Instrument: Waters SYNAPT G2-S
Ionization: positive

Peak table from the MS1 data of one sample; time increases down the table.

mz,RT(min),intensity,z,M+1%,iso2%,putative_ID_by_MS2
745.5938,9.56,2.0e3,-,-,-,
341.2658,9.62,2.1e5,-,-,-,
385.2917,9.62,1.8e5,-,-,-,
297.2398,9.62,1.0e5,-,-,-,
658.5072,9.62,6.9e4,1,38,10,
702.5338,9.62,6.4e4,1,44,12,
808.5795,9.62,5.7e4,1,54,-,C44H84NNaO8P+
614.4812,9.62,4.7e4,1,40,-,
746.5594,9.62,4.7e4,-,-,-,
790.5862,9.62,3.4e4,1,51,14,
812.6122,9.62,2.5e4,1,51,-,C46H87NO8P+
707.4876,9.62,2.1e4,-,-,-,
151.0968,9.62,1.8e4,-,-,-,
751.5161,9.62,1.8e4,-,-,-,
795.5396,9.62,1.6e4,1,48,-,
619.4352,9.62,1.6e4,-,-,-,
811.6647,9.62,1.1e4,1,55,-,
835.6641,9.62,1.1e4,1,74,-,
133.0863,9.62,1.0e4,-,-,-,
767.4911,9.62,9.7e3,-,-,-,
825.5570,9.62,9.3e3,1,79,38,
719.5649,9.62,8.6e3,-,-,-,
784.5735,9.62,8.0e3,1,64,-,
798.5381,9.62,7.6e3,-,-,-,
722.6418,9.62,6.9e3,-,-,-,
635.4100,9.62,6.8e3,-,-,-,
694.6106,9.62,6.6e3,1,58,-,
711.5658,9.62,5.7e3,1,56,-,
768.5494,9.62,5.3e3,1,75,-,
177.1126,9.62,5.1e3,-,-,-,
763.5918,9.62,4.8e3,-,-,-,
823.6596,9.62,4.0e3,-,-,-,
777.5609,9.62,3.8e3,-,-,-,
716.5217,9.62,3.8e3,-,-,-,
783.6330,9.62,3.5e3,-,-,-,
806.5625,9.62,3.3e3,-,-,-,
756.5501,9.62,3.2e3,-,-,-,
631.4332,9.62,3.2e3,-,-,-,
756.6121,9.62,3.0e3,-,-,-,
774.5903,9.62,2.8e3,-,-,-,
791.5156,9.62,2.5e3,-,-,-,
706.4761,9.62,2.3e3,-,-,-,
726.4866,9.62,2.2e3,-,-,-,
760.5099,9.62,1.9e3,-,-,-,
759.5001,9.62,1.9e3,-,-,-,
526.4294,9.68,6.0e4,-,-,-,
443.3332,9.68,5.7e4,1,26,-,
570.4552,9.68,5.1e4,1,34,-,
399.3070,9.68,4.6e4,1,25,-,
482.4034,9.68,4.2e4,-,-,-,
487.3587,9.68,3.9e4,-,-,-,
531.3843,9.68,2.7e4,-,-,-,
377.3250,9.68,2.4e4,1,32,-,
421.3508,9.68,2.3e4,1,23,-,
575.4102,9.68,1.8e4,-,-,-,
438.3776,9.68,1.6e4,-,-,-,
465.3770,9.68,1.6e4,-,-,-,
443.2710,9.68,1.4e4,-,-,-,
735.5457,9.68,9.1e3,1,72,26,
776.5191,9.68,7.6e3,-,-,-,
170.0968,9.68,7.5e3,-,-,-,
725.5457,9.68,6.6e3,-,-,-,
591.3830,9.68,6.5e3,-,-,-,
703.5674,9.68,5.7e3,1,66,-,
422.3825,9.68,5.4e3,-,-,-,
459.3063,9.68,5.2e3,-,-,-,
800.5408,9.68,3.7e3,1,66,-,
756.5103,9.68,3.5e3,-,-,-,
748.6135,9.68,3.5e3,1,59,-,
735.5046,9.68,3.4e3,-,-,-,
773.5088,9.68,3.3e3,-,-,-,
768.5095,9.68,3.2e3,-,-,-,
743.5017,9.68,3.0e3,-,-,-,
750.6712,9.68,3.0e3,-,-,-,
714.6142,9.68,2.6e3,-,-,-,
760.5376,9.68,2.2e3,-,-,-,
842.5687,9.68,2.2e3,-,-,-,
741.6154,9.68,2.1e3,-,-,-,
311.2552,9.77,8.8e4,1,20,-,
355.2815,9.77,5.5e4,1,21,-,
685.4346,9.77,2.0e4,-,-,-,
407.2121,9.77,1.3e4,-,-,-,
730.5655,9.77,1.1e4,-,-,-,
351.1502,9.77,6.4e3,-,-,-,
371.2550,9.77,5.8e3,-,-,-,
367.3350,9.77,5.3e3,-,-,-,
378.3568,9.77,5.1e3,-,-,-,
757.5484,9.77,5.0e3,-,-,-,
741.5353,9.77,4.3e3,-,-,-,
699.5265,9.77,4.2e3,-,-,-,
701.5117,9.77,3.2e3,-,-,-,
712.5600,9.77,2.7e3,-,-,-,
830.5585,9.77,2.6e3,1,81,-,
750.4977,9.77,2.6e3,-,-,-,
807.5415,9.77,2.1e3,-,-,-,
254.0408,9.77,1.8e3,-,-,-,
663.4541,9.83,4.2e4,1,46,11,
708.5081,9.83,2.5e4,1,47,-,
763.5218,9.83,1.1e4,-,-,-,
701.4047,9.83,5.1e3,-,-,-,
773.5293,9.83,4.9e3,1,60,-,
755.5151,9.83,4.4e3,-,-,-,
721.5193,9.83,4.1e3,-,-,-,
757.5104,9.83,3.3e3,-,-,-,
828.5620,9.83,2.6e3,-,-,-,
739.4953,9.83,2.2e3,-,-,-,
264.0253,9.83,2.0e3,-,-,-,
282.2792,9.91,5.7e4,-,-,-,
782.5645,9.91,3.1e4,1,53,-,
804.5475,9.91,7.7e3,1,44,-,
729.5392,9.91,4.5e3,-,-,-,
715.5456,9.91,4.0e3,-,-,-,
775.5396,9.91,3.8e3,-,-,-,
723.6440,9.91,3.7e3,-,-,-,
783.5202,9.91,2.5e3,-,-,-,
215.1258,9.91,2.4e3,-,-,-,
796.6150,9.91,1.9e3,-,-,-,
750.5812,9.91,1.7e3,-,-,-,
701.5443,9.97,7.8e3,1,45,-,
563.4042,9.97,3.7e3,-,-,-,
740.6201,9.97,3.4e3,1,76,-,
679.5628,9.97,2.5e3,-,-,-,
725.4813,9.97,2.4e3,-,-,-,
742.4952,9.97,2.1e3,-,-,-,
250.1778,10.06,2.8e4,-,-,-,
362.3025,10.06,1.5e4,-,-,-,
173.1326,10.06,1.4e4,-,-,-,
775.5199,10.06,1.0e4,-,-,-,
675.4676,10.06,7.6e3,-,-,-,
744.5485,10.06,5.9e3,-,-,-,
705.4759,10.06,5.1e3,-,-,-,
706.5742,10.06,4.7e3,-,-,-,
617.4514,10.06,3.1e3,-,-,-,
723.5344,10.06,2.5e3,-,-,-,
787.5436,10.06,2.5e3,-,-,-,
698.5934,10.06,2.2e3,-,-,-,
689.5412,10.06,2.1e3,-,-,-,
782.6252,10.06,2.0e3,-,-,-,
806.6442,10.06,1.9e3,-,-,-,
718.4838,10.06,1.9e3,-,-,-,
687.4611,10.12,1.7e4,1,41,-,
687.5649,10.12,7.7e3,1,59,-,
732.4921,10.12,7.4e3,1,54,-,
617.4185,10.12,6.9e3,-,-,-,
771.5649,10.12,6.8e3,-,-,-,
710.6413,10.12,6.5e3,1,47,-,
727.5381,10.12,6.5e3,-,-,-,
724.6183,10.12,4.9e3,-,-,-,
682.6095,10.12,4.6e3,-,-,-,
759.5426,10.12,4.2e3,-,-,-,
657.4853,10.12,3.1e3,-,-,-,
791.5291,10.12,2.9e3,-,-,-,
719.5193,10.12,2.9e3,-,-,-,
563.4415,10.12,2.6e3,-,-,-,
617.5099,10.12,1.9e3,-,-,-,
369.2966,10.18,4.7e4,-,-,-,
615.4928,10.18,5.2e3,-,-,-,
641.5090,10.18,5.1e3,1,57,-,
575.5002,10.18,4.0e3,-,-,-,
601.5162,10.18,3.6e3,-,-,-,
732.5984,10.18,3.6e3,-,-,-,
718.5219,10.18,2.3e3,-,-,-,
743.5305,10.18,2.2e3,-,-,-,
783.6424,10.18,1.9e3,-,-,-,
790.5235,10.18,1.9e3,-,-,-,
715.4865,10.26,9.3e3,-,-,-,
700.4742,10.26,8.2e3,1,47,-,
719.4878,10.26,5.4e3,-,-,-,
721.5128,10.26,2.2e3,-,-,-,
717.5316,10.32,1.1e4,-,-,-,
699.5308,10.32,5.5e3,-,-,-,
766.6259,10.32,3.0e3,-,-,-,
683.6145,10.32,2.4e3,-,-,-,
815.6850,10.32,1.9e3,-,-,-,
811.5358,10.32,1.8e3,-,-,-,
719.5305,10.32,1.8e3,-,-,-,
746.5089,10.32,1.8e3,-,-,-,
786.5345,10.32,1.7e3,-,-,-,
824.5486,10.40,2.5e4,-,-,-,
800.5558,10.40,2.1e4,1,20,-,
777.5415,10.40,2.0e4,-,-,-,
780.5257,10.40,7.9e3,1,39,-,
727.6027,10.40,2.0e3,-,-,-,
735.5343,10.40,1.9e3,-,-,-,
733.5149,10.46,1.7e5,1,37,-,
711.5015,10.46,1.1e5,-,-,-,
755.5273,10.46,8.0e4,1,35,-,
736.4938,10.46,6.2e4,1,17,-,
689.4878,10.46,3.0e4,-,-,-,
758.5061,10.46,2.8e4,-,-,-,
766.4970,10.46,1.9e4,-,-,-,
745.4869,10.46,8.8e3,-,-,-,
780.5164,10.46,7.7e3,1,40,-,
725.5013,10.46,6.1e3,-,-,-,
760.4994,10.46,2.9e3,-,-,-,
746.6020,10.46,2.6e3,-,-,-,
702.5271,10.46,2.4e3,-,-,-,
785.6452,10.46,2.2e3,-,-,-,
752.6421,10.46,1.6e3,-,-,-,
645.4630,10.55,5.6e4,-,-,-,
310.3103,10.55,3.2e4,-,-,-,
685.5503,10.55,8.6e3,1,55,-,
669.9517,10.55,6.3e3,-,-,-,
799.5412,10.55,4.4e3,-,-,-,
740.6113,10.55,3.7e3,-,-,-,
776.5327,10.55,3.2e3,-,-,-,
701.5191,10.55,3.1e3,-,-,-,
277.2163,10.55,2.8e3,-,-,-,
835.6687,10.55,2.2e3,-,-,-,
771.5281,10.55,2.1e3,-,-,-,
825.6105,10.55,1.9e3,-,-,-,
827.5598,10.55,1.9e3,-,-,-,
742.5198,10.55,1.8e3,-,-,-,
708.6262,10.61,7.7e3,1,59,-,
784.5790,10.61,5.6e3,-,-,-,
643.5242,10.61,4.8e3,-,-,-,
217.1047,10.61,3.8e3,-,-,-,
640.5274,10.61,2.7e3,-,-,-,
793.5337,10.61,2.7e3,-,-,-,
757.4975,10.61,2.5e3,-,-,-,
813.6690,10.61,2.2e3,-,-,-,
754.6197,10.61,2.2e3,-,-,-,
775.5510,10.61,2.2e3,-,-,-,
739.6073,10.61,2.0e3,-,-,-,
756.5110,10.61,2.0e3,-,-,-,
724.5922,10.61,1.9e3,-,-,-,
123.0920,10.61,1.9e3,-,-,-,
727.4972,10.61,1.6e3,-,-,-,
701.5289,10.67,4.9e3,-,-,-,
796.5221,10.67,4.2e3,-,-,-,
797.5330,10.67,3.9e3,-,-,-,
603.5315,10.67,3.0e3,-,-,-,
735.5531,10.67,2.8e3,-,-,-,
705.5285,10.67,2.3e3,-,-,-,
273.1672,10.67,2.1e3,-,-,-,
731.4993,10.67,2.0e3,-,-,-,
750.6790,10.67,1.9e3,-,-,-,
413.2655,10.75,2.8e4,-,-,-,
758.5665,10.75,2.3e4,1,58,-,PC 34:2; C42H80NO8P [M+H]+
780.5485,10.75,9.6e3,1,64,-,
684.2002,10.75,9.2e3,1,68,57,
744.5803,10.75,6.6e3,1,39,-,
749.5428,10.75,2.6e3,-,-,-,
678.5527,10.75,2.4e3,-,-,-,
723.6506,10.75,2.2e3,-,-,-,
801.5418,10.75,1.9e3,-,-,-,
698.5882,10.75,1.6e3,-,-,-,
755.5911,10.81,8.6e3,1,51,28,
750.6392,10.81,7.3e3,1,59,-,
778.6668,10.81,4.5e3,1,51,-,
733.5699,10.81,4.0e3,-,-,-,
693.5801,10.81,2.9e3,-,-,-,
812.5463,10.81,1.9e3,-,-,-,
750.6313,10.89,5.6e3,-,-,-,
749.6273,10.89,1.9e3,-,-,-,
687.5299,10.95,7.9e4,1,44,12,
682.5742,10.95,4.0e4,1,46,-,
703.5034,10.95,3.4e4,-,-,-,
710.6049,10.95,2.2e4,1,63,-,
605.5274,10.95,1.5e4,1,49,-,
617.4540,10.95,3.9e3,-,-,-,
768.5202,10.95,2.2e3,-,-,-,
651.4521,11.03,7.7e4,-,-,-,
687.4437,11.03,1.4e4,-,-,-,
739.5082,11.03,4.3e3,1,54,71,
724.4934,11.03,3.4e3,-,-,-,
641.5095,11.03,2.8e3,-,-,-,
813.5581,11.03,2.8e3,-,-,-,
697.5188,11.03,2.8e3,-,-,-,
673.5521,11.03,2.1e3,-,-,-,
733.4846,11.03,2.0e3,-,-,-,
607.0918,11.09,1.1e5,3,102,-,
338.3410,11.09,3.5e4,-,-,-,
718.6092,11.09,6.7e3,1,57,-,
711.5070,11.09,6.0e3,1,57,-,
385.2952,11.09,2.3e3,-,-,-,
791.5559,11.15,1.4e5,-,-,-,
769.5423,11.15,7.1e4,-,-,-,
794.5361,11.15,5.1e4,-,-,-,
690.5786,11.15,1.4e4,1,54,20,
827.5791,11.15,9.4e3,-,-,-,
817.5513,11.15,8.9e3,-,-,-,
773.5215,11.15,6.9e3,-,-,-,
797.5168,11.15,6.3e3,-,-,-,
774.6000,11.15,2.1e3,-,-,-,
703.5041,11.23,2.7e5,-,-,-,
725.5172,11.23,1.6e5,-,-,-,
681.4911,11.23,1.5e5,-,-,-,
312.3258,11.23,1.4e5,-,-,-,
706.4834,11.23,9.9e4,-,-,-,
728.4956,11.23,5.7e4,-,-,-,
747.5292,11.23,3.9e4,2,74,-,
736.4841,11.23,3.7e4,-,-,-,
750.5089,11.23,1.7e4,-,-,-,
731.4778,11.23,5.5e3,-,-,-,
441.2958,11.23,4.0e3,-,-,-,
751.5014,11.23,2.7e3,-,-,-,
675.4478,11.23,2.4e3,-,-,-,
749.5422,11.23,2.0e3,-,-,-,
779.5290,11.23,1.7e3,-,-,-,
637.4652,11.29,2.0e5,-,-,-,
785.5275,11.29,1.7e3,-,-,-,
814.5511,11.38,4.8e3,-,-,-,
758.5766,11.38,2.7e3,-,-,-,
771.5115,11.38,2.3e3,-,-,-,
709.5569,11.38,2.1e3,-,-,-,
756.5125,11.38,1.8e3,-,-,-,
723.6431,11.38,1.7e3,-,-,-,
762.5701,11.38,1.7e3,-,-,-,
610.1815,11.44,2.4e4,1,56,40,
770.5271,11.44,4.7e3,-,-,-,
733.5060,11.44,3.5e3,-,-,-,
757.5148,11.44,3.3e3,1,54,-,
780.5307,11.44,2.2e3,1,77,-,
731.5333,11.44,2.1e3,-,-,-,
741.6196,11.44,1.8e3,-,-,-,
772.6139,11.52,6.8e3,-,-,-,
677.5471,11.52,4.0e3,-,-,-,
788.5457,11.52,2.9e3,-,-,-,
712.5741,11.52,2.7e3,-,-,-,
800.6118,11.52,2.2e3,-,-,-,
685.5088,11.52,2.1e3,-,-,-,
745.4959,11.52,1.8e3,-,-,-,
727.5942,11.52,1.7e3,-,-,-,
754.6367,11.52,1.7e3,-,-,-,
746.5985,11.52,1.6e3,-,-,-,
685.5518,11.58,7.8e3,-,-,-,
738.5681,11.58,6.7e3,-,-,-,
728.5877,11.58,6.3e3,1,67,-,
743.5269,11.58,6.1e3,-,-,-,
787.5527,11.58,5.6e3,-,-,-,
701.5222,11.58,3.9e3,-,-,-,
757.5318,11.58,3.5e3,-,-,-,
719.5480,11.58,2.9e3,-,-,-,
733.5329,11.58,2.7e3,-,-,-,
710.5945,11.58,2.7e3,-,-,-,
772.6018,11.58,2.1e3,-,-,-,
158.0967,11.58,2.0e3,-,-,-,
711.5614,11.58,2.0e3,-,-,-,
749.5174,11.58,1.9e3,-,-,-,
719.5015,11.58,1.8e3,-,-,-,
766.6233,11.58,1.8e3,-,-,-,
640.5288,11.64,5.0e3,-,-,-,
717.5280,11.64,4.5e3,-,-,-,
694.5461,11.64,2.4e3,-,-,-,
765.5136,11.64,2.0e3,-,-,-,
762.5945,11.64,1.8e3,-,-,-,
730.4892,11.64,1.7e3,-,-,-,
704.5746,11.72,1.8e3,-,-,-,
825.5595,11.72,1.8e3,-,-,-,
766.6332,11.72,1.8e3,-,-,-,
708.6251,11.78,5.2e3,-,-,-,
643.5244,11.78,3.2e3,-,-,-,
727.5475,11.78,3.2e3,-,-,-,
825.5739,11.78,2.8e3,-,-,-,
749.4985,11.78,2.4e3,-,-,-,
686.5528,11.78,2.0e3,-,-,-,
734.6051,11.78,1.8e3,-,-,-,
753.6319,11.78,1.8e3,-,-,-,
717.4903,11.78,1.8e3,-,-,-,
727.4991,11.78,1.7e3,-,-,-,
773.5208,11.86,2.9e3,-,-,-,
719.5256,11.86,2.6e3,-,-,-,
735.5841,11.86,1.7e3,-,-,-,
731.4929,11.92,3.7e3,-,-,-,
701.5319,11.92,3.4e3,-,-,-,
708.5699,11.92,1.6e3,-,-,-,
663.4507,12.00,6.6e5,1,43,9,
708.5083,12.00,2.5e5,1,45,10,
685.4325,12.00,1.6e5,1,42,10,
607.3880,12.00,7.0e4,1,38,-,
701.4063,12.00,5.7e4,1,42,17,
495.2637,12.00,4.2e4,1,34,-,
551.3260,12.00,3.8e4,-,-,-,
736.5398,12.00,1.8e4,1,54,-,
680.4766,12.00,1.7e4,1,48,-,
750.5166,12.00,1.0e4,1,42,-,
763.5133,12.00,1.0e4,1,62,24,
655.4688,12.00,3.6e3,-,-,-,
787.5354,12.00,2.8e3,-,-,-,
772.5070,12.00,2.2e3,-,-,-,
746.6059,12.00,2.2e3,-,-,-,
774.5112,12.00,2.0e3,-,-,-,
175.1326,12.00,2.0e3,-,-,-,
782.6507,12.00,2.0e3,-,-,-,
815.6952,12.00,1.9e3,-,-,-,
711.6438,12.06,2.4e3,-,-,-,
764.6106,12.06,2.2e3,-,-,-,
761.5544,12.06,2.0e3,-,-,-,
835.6578,12.06,1.9e3,-,-,-,
187.1259,12.06,1.7e3,-,-,-,
690.5779,12.12,3.8e3,1,49,-,
703.5369,12.12,3.2e3,-,-,-,
723.5345,12.12,2.8e3,1,50,-,
759.5213,12.12,2.1e3,-,-,-,
738.5935,12.12,2.0e3,-,-,-,
747.6054,12.12,1.9e3,-,-,-,
733.6649,12.12,1.7e3,-,-,-,
750.6280,12.20,3.7e3,-,-,-,
715.4919,12.20,3.6e3,-,-,-,
